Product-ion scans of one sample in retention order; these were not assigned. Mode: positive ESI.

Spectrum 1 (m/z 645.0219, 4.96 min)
m/z Abundance
645.0267 100
622.0210 34
614.2715 26
613.2624 67
611.2462 57
603.0215 27
601.1780 26
595.2662 35
561.1603 30
523.1611 34
359.1966 93
357.2800 30
234.1124 39

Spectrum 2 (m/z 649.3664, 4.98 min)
m/z Abundance
629.2758 3
628.2831 2
622.0240 2
607.2294 2
591.3173 4
524.2722 2
522.1989 3
515.2270 2
400.1935 3
399.1953 5
381.1777 4
370.2091 2
360.1973 3
359.1970 34
357.2871 4
343.1643 8
341.1843 4
317.1802 2
315.1685 5
289.1562 3
236.1270 6
235.1163 18
234.1122 100
218.1168 6
217.1104 3
216.1021 3
193.1069 2
192.0997 8
166.0859 3
164.9203 3
124.0753 6

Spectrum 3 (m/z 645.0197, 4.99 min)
m/z Abundance
645.0116 10
643.2776 16
613.2234 4
612.2550 17
611.2506 37
609.0145 4
593.2379 5
591.3122 12
569.2510 4
524.2776 8
523.3314 4
506.2675 4
490.1974 8
458.7756 5
458.1799 10
446.1757 5
360.1962 10
359.1963 100
357.1508 4
341.1843 4
325.1133 4
316.1928 4
305.1476 4
235.2240 4
234.1116 77
232.1285 4
218.1197 8
216.1031 4
204.0693 4
177.1087 9
168.1049 6
166.0882 10
155.0965 5
146.0938 4
133.0860 8
89.0602 9

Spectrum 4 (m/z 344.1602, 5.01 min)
m/z Abundance
330.0389 7
329.1139 6
309.0930 5
292.0898 6
291.0762 12
289.9880 6
273.1231 5
252.9613 6
234.1132 16
233.0914 6
229.0765 5
166.0863 100

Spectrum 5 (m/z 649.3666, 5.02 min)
m/z Abundance
591.3152 4
525.2839 3
524.2645 2
506.2708 3
400.1811 2
399.1918 5
381.1795 5
360.1993 7
359.1955 26
344.1704 2
343.1659 5
315.1661 5
291.1721 2
236.1261 9
235.1161 15
234.1123 100
217.1095 3
216.1021 4
192.1025 16

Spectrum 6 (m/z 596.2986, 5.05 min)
m/z Abundance
596.2939 100
579.2938 4
578.2916 5
576.2566 5
557.2292 3
529.2229 3
501.1920 4
494.3005 4
480.1568 5
469.2506 4
364.0996 5
332.2307 3
289.1160 5
180.0995 10
177.1186 5
175.0979 5
144.0759 5
142.9381 4
133.0851 6

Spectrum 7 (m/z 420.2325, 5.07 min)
m/z Abundance
297.1496 2
296.1468 21
295.1442 100
281.1224 3
280.1208 7
277.1349 5
249.1404 4
235.1255 4
222.1174 3
180.1001 7
178.0826 2
167.0911 2
166.0854 30
164.0733 4
136.0742 3
130.0642 18
124.0764 2

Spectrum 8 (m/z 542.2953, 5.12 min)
m/z Abundance
522.2769 4
508.1870 4
485.3306 3
483.2208 13
481.2548 4
459.2106 4
440.3154 4
381.1829 8
303.1967 3
291.1221 4
236.2496 3
180.1066 3
163.1169 15
162.1121 100
162.0890 5
119.0852 4
103.0392 4

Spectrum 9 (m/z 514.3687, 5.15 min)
m/z Abundance
514.3633 30
511.2123 6
497.3583 4
496.3647 9
493.1999 14
461.2713 5
449.2576 4
432.2488 15
431.2397 7
414.2414 13
413.2384 19
397.2674 8
397.1826 4
396.2230 6
395.2236 12
365.7584 4
297.1370 5
255.2102 5
251.1972 4
239.1860 6
175.1460 4
165.1294 6
160.9482 5
159.1173 5
156.0764 28
154.9275 4
149.1300 8
148.0809 5
142.9379 100
119.0838 7
110.0715 17
109.1023 8

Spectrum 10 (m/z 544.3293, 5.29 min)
m/z Abundance
544.3245 100
542.3065 5
527.3173 4
526.3073 7
512.2929 3
397.2727 8
366.0153 3
355.6817 3
321.8307 4
286.0974 4
255.1495 4
229.1079 3
180.1017 11
177.0574 4
170.0391 6
162.1116 17
142.9362 5

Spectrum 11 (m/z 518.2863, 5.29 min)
m/z Abundance
516.3343 5
486.3254 23
486.2862 7
477.2566 6
467.2700 15
457.1423 5
450.2589 22
449.2560 72
439.2692 5
433.2535 7
432.2491 22
431.2462 100
414.2399 13
413.2350 79
396.2363 12
395.2248 36
392.2435 5
340.2687 8
339.2646 19
333.1851 5
321.2563 12
239.1743 6
229.1950 5
203.1799 6
203.1389 5
199.1520 8
180.1006 5
175.1460 6
163.1506 5
161.1317 12
149.1313 5
148.0606 44
135.1138 7
130.0507 8
119.0863 7
107.0875 5

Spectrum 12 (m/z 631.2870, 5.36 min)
m/z Abundance
631.2807 100
571.2477 4
548.3032 4
524.2114 5
510.2212 6
509.2221 20
508.2104 41
507.1984 11
506.1950 13
475.3326 5
464.2192 4
462.2031 6
452.1848 15
449.2594 11
431.2449 11
413.2351 12
401.1491 5
400.1378 4
385.1651 6
383.1243 4
377.1344 7
366.1447 27
365.1404 86
359.1248 8
357.2758 23
348.1337 18
347.1289 87
341.1141 6
330.1140 10
329.1185 46
303.1707 12
290.1130 4
203.1806 5
180.1049 15
175.1436 7
131.0023 4

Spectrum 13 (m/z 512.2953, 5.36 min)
m/z Abundance
509.3048 4
509.2123 6
495.2760 6
469.2702 5
468.2706 9
467.2655 33
457.3060 4
449.2604 8
438.3507 3
431.2444 9
415.2814 4
366.1402 19
365.1372 80
357.2829 9
351.1203 4
349.1334 4
348.1297 16
347.1282 90
344.1234 5
341.1167 4
330.1215 14
329.1174 37
317.1489 12
316.1435 87
305.1780 7
304.1718 18
303.1707 100
275.2014 4
259.1852 4
181.1064 18
180.1024 90
161.1302 6
145.0995 4
124.0746 10

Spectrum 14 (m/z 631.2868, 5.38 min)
m/z Abundance
631.2803 96
613.3031 4
587.3015 4
524.2144 9
510.2177 7
509.2114 9
508.2125 51
507.2035 6
506.1967 20
485.2225 3
484.2143 5
470.1926 4
453.1832 4
452.1874 23
449.2542 6
413.2383 4
385.1401 5
383.1307 6
377.1377 9
366.1382 12
365.1361 100
360.1412 4
359.1304 14
357.2805 3
349.1342 8
348.1299 20
347.1277 76
345.2365 4
343.1224 4
341.1170 3
330.1228 6
329.1163 42
303.1615 4
181.1030 3
180.1030 14
126.0227 6

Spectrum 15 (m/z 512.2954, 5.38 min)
m/z Abundance
509.2478 6
468.2715 26
467.2592 32
450.2586 15
431.2707 6
417.1245 5
416.2882 6
413.2448 6
369.8362 6
366.1443 17
365.1371 52
348.1306 15
347.1288 85
329.1186 41
316.1431 76
304.1717 19
303.1698 100
259.1789 8
181.1027 9
180.1022 45
166.0880 7
121.0852 5

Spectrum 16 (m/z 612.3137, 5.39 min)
m/z Abundance
593.3331 3
511.2017 4
493.1871 4
491.2248 3
490.2295 12
469.2503 3
468.2488 3
326.1596 4
325.1518 58
314.1543 14
313.1525 100
304.1731 4
303.1719 16
202.0866 8
180.1009 10

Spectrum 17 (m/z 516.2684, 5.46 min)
m/z Abundance
493.2487 4
467.2558 4
466.2563 24
465.2526 100
463.2898 5
449.2506 2
448.2435 11
447.2400 29
430.2354 8
429.2325 22

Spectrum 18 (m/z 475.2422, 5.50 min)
m/z Abundance
466.2527 35
465.2513 100
451.2257 6
448.2457 18
447.2391 68
436.2549 7
435.2504 5
430.2322 7
429.2349 30
414.2649 9
411.2155 8
273.2179 6
260.0674 6
207.0777 6
176.0695 6
165.1040 6
147.1149 6
140.0700 13
117.0707 9
107.0828 6

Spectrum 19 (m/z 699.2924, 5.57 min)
m/z Abundance
699.2862 100
631.3604 5
563.2637 14
562.2598 15
485.6890 5
456.2136 5
447.2460 4
425.1681 5
416.2859 8
415.2798 11
392.1563 5
362.2408 5
361.2338 14
309.1302 7
308.1246 57

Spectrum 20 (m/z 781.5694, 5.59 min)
m/z Abundance
392.2853 12
391.2859 41
376.2892 4
375.2849 14
374.2780 23
373.2734 81
358.2796 23
357.2793 100
356.2675 20
355.2633 64
345.2440 2
340.2697 2
339.2685 14
338.2574 5
337.2513 13
319.2392 3
247.1716 3
243.2113 2
215.1796 2
195.1385 2
163.1461 3

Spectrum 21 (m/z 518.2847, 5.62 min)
m/z Abundance
515.3597 3
496.2685 5
495.2608 12
485.2776 6
479.2660 2
478.2500 2
477.2545 8
473.2774 3
469.2746 3
468.2711 18
467.2674 62
466.2542 2
465.2520 6
451.2590 3
450.2607 29
449.2572 96
448.2475 5
447.2428 25
433.2516 5
432.2509 25
431.2476 100
430.2412 2
429.2285 9
415.2304 3
414.2393 17
413.2354 67
396.2281 9
395.2259 25
262.2502 3

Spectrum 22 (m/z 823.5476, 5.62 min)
m/z Abundance
823.5415 100
821.5227 69
820.5049 3
820.3854 3
807.5383 3
806.5421 8
805.5254 13
803.5278 2
775.5363 4
631.3732 2
628.8847 3
627.8992 4
627.3854 2
625.3756 4
617.3661 3
608.3641 3
467.2655 8
466.2661 3
465.2632 9
449.2527 10
448.2518 6
447.2408 18
437.2726 6
431.2516 7
429.2298 6
418.3302 4
417.3361 10
413.2346 4
399.3193 3
395.2272 2
381.3145 5
373.2737 4
363.3147 3
358.2792 4
357.2743 11
140.0689 2

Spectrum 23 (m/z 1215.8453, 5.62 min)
m/z Abundance
1215.8395 12
1213.8169 3
841.5507 3
828.5388 3
827.5351 7
826.5480 4
825.5509 17
825.4707 3
824.5444 43
823.5392 100
822.5248 15
821.5268 18

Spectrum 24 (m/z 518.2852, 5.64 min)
m/z Abundance
516.3698 3
515.3726 5
515.3432 3
496.2725 4
495.2651 11
485.2746 3
477.2588 3
470.2651 4
469.2643 3
468.2689 15
467.2691 33
466.2559 23
465.2502 81
451.2636 6
450.2584 22
449.2573 76
448.2420 21
447.2420 89
447.0963 3
435.2524 3
434.2353 3
433.2480 6
432.2474 28
431.2457 100
430.2376 13
429.2313 44
414.2367 11
413.2365 63
411.2167 14
396.2299 8
395.2256 18
309.2638 3
267.0791 3
262.2550 5
250.2603 3
145.1021 3

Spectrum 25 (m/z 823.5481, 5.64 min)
m/z Abundance
821.5224 100
820.5116 27
819.5103 36
807.5208 6
806.5283 5
805.5128 13
787.5198 3
627.9183 3
626.8568 3
626.3644 6
625.8777 13
625.3694 22
624.8753 29
624.3715 31
605.9088 3
605.3997 6
467.2697 4
465.2536 21
447.2396 15
437.2531 6
436.2490 18
435.2488 85
431.2431 5
430.2462 13
429.2382 23
415.2791 4
414.2629 6
413.2699 17
391.2827 14
374.2807 5
373.2726 20
357.2825 5
355.2643 12
337.2569 4
310.2592 3
309.2555 4

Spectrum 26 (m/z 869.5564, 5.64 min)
m/z Abundance
839.9943 7
839.4749 4
838.4714 4
835.4771 7
826.5284 6
825.5339 7
824.5416 13
823.5412 37
822.5273 39
821.5228 100
820.5098 34
819.5114 30
624.8662 4
482.2795 4
481.3224 4
481.2826 6
481.2517 4
481.1895 4
480.2332 4
479.2686 8
478.3136 5
477.3111 7
477.2308 6
475.2864 9
475.2550 4
474.2274 7
465.2493 7
436.2548 4
435.2448 8
429.2330 5
414.2718 25
413.2679 46
392.2849 4
373.2758 5
356.2683 4
329.2288 4

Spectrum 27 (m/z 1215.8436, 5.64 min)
m/z Abundance
1213.8112 4
1212.8079 6
1211.8003 5
838.5129 2
837.5237 2
828.5386 4
827.5338 15
826.5292 53
825.5268 100
824.5067 3
823.5247 11
822.5250 18
821.5186 43
820.5131 45
819.5098 40
436.2532 2
435.2502 10
413.2687 3

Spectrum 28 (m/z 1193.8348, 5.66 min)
m/z Abundance
806.5547 3
805.5498 15
804.5472 51
803.5438 100
605.8960 3
605.3964 5
431.2763 2
415.2725 3
414.2704 24
413.2664 99

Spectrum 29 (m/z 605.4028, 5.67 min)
m/z Abundance
605.3972 99
596.8929 2
419.7675 3
419.2636 7
411.7600 6
411.2616 14
410.7592 54
410.2581 100
402.7609 2
402.2543 9
401.7530 22
401.2527 39
393.2478 3
392.7516 3
392.2892 4
392.2459 12
391.2846 10
374.2762 7
373.2737 29
357.2768 3
356.2650 6
355.2622 21
337.2559 4
310.2601 2
309.2568 10

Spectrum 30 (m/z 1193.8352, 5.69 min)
m/z Abundance
805.5522 22
804.5504 46
803.5426 72
802.5430 2
431.2798 7
415.2785 2
414.2705 32
413.2665 100
325.1167 3

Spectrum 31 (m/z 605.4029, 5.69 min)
m/z Abundance
605.3955 80
603.2728 5
597.3979 5
577.2158 5
561.3087 3
535.2011 3
447.2357 4
446.2195 4
443.3047 3
419.2548 7
418.7696 6
418.2603 4
413.2602 4
412.7518 4
412.2488 4
411.2583 9
410.7612 28
410.2571 100
410.1987 6
409.7513 9
409.2553 8
402.2508 4
401.7592 23
401.2533 51
393.2480 3
392.7526 4
391.2836 4
374.2777 6
373.2746 37
356.2664 8
355.2597 19
337.2553 8
317.1852 6
314.2558 3
310.2600 3
309.2563 12

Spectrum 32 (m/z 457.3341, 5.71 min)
m/z Abundance
455.3149 4
447.2453 4
445.2209 3
437.7262 3
432.2761 4
431.2851 2
429.2253 4
428.7241 3
427.2101 2
419.2314 3
417.2330 3
415.2774 14
414.2703 50
413.2677 100
227.1796 4
217.1594 3
189.1627 2
163.1525 2
159.1178 2
147.1145 2
122.1033 2
119.0847 3
95.0844 2

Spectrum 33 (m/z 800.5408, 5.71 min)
m/z Abundance
604.3879 3
414.2699 9
413.2657 42
412.2536 22
411.2505 100

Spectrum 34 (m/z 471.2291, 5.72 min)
m/z Abundance
468.2393 2
465.2494 2
464.2344 6
463.2388 17
448.2338 2
447.2387 7
446.2358 22
445.7250 5
445.2267 100
437.7278 3
437.2347 3
436.2470 6
435.2422 10
434.2322 5
433.2303 10
429.2352 5
428.2212 11
427.7849 2
427.7152 5
427.2172 51
419.2077 4
413.2657 7
411.2522 10
410.2156 3
409.2188 2
282.1078 2
241.1951 2
109.1003 3
80.9474 6

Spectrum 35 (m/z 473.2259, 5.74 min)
m/z Abundance
471.3095 54
465.2538 6
464.2403 8
463.2358 19
447.2405 6
446.2277 29
445.2254 100
438.2543 2
436.2160 2
435.2449 3
434.2311 6
433.2297 12
429.2297 6
428.2192 11
427.2154 55
415.2090 2
411.2513 7
409.2081 5
349.2821 2
309.2589 3
304.2605 2
189.0898 3
185.1290 2
175.1490 2
82.9442 6

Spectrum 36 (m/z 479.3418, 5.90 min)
m/z Abundance
468.2728 7
467.2627 28
453.2543 5
451.2594 8
450.2620 33
449.2575 100
437.2646 14
435.2491 4
433.2454 5
432.2506 29
431.2473 85
415.2114 4
414.2442 7
413.2328 29
396.2237 8
395.2220 12
395.0963 5
309.0905 4
303.9067 5
185.0974 5
149.1035 4
101.0610 6

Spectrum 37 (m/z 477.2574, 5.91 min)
m/z Abundance
468.2621 5
467.2711 8
450.2601 25
449.2578 100
433.2857 5
433.2513 6
432.2455 9
431.2430 60
414.2296 6
413.2379 18
395.2253 12
203.1830 5
183.1152 6

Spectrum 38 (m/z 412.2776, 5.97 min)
m/z Abundance
395.2257 6
359.2846 4
358.2820 26
357.2787 100
339.2661 4
321.2581 3
275.2010 7
263.2017 3
261.1868 4
249.1864 3
247.1701 6
243.2106 4
229.1953 3
221.1523 3
215.1787 6
209.1508 2
207.1386 3
195.1371 7
189.1620 3
181.1218 2
175.1494 4
167.1054 2
163.1471 2
161.1332 2
149.1320 3
147.1155 4
135.1152 5
107.0856 3
81.0692 3

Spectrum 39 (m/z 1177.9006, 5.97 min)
m/z Abundance
788.6035 2
787.5998 15
786.5966 53
785.5930 100
768.5861 5
767.5829 11
394.3034 2
393.3004 7
376.2931 11
375.2893 43
359.2856 3
358.2826 21
357.2789 81
339.2678 3

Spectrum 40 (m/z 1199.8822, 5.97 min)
m/z Abundance
810.5834 2
809.5822 14
808.5781 50
807.5745 100
608.9211 3
608.4200 4
434.2965 3
433.2921 11
417.2887 3
416.2855 17
415.2820 69

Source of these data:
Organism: Homo sapiens
MS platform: maXis
Preparation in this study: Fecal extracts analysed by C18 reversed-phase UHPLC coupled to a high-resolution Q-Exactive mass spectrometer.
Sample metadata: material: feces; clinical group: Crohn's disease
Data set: IBD Severity Part 2 Human Samples
Accession: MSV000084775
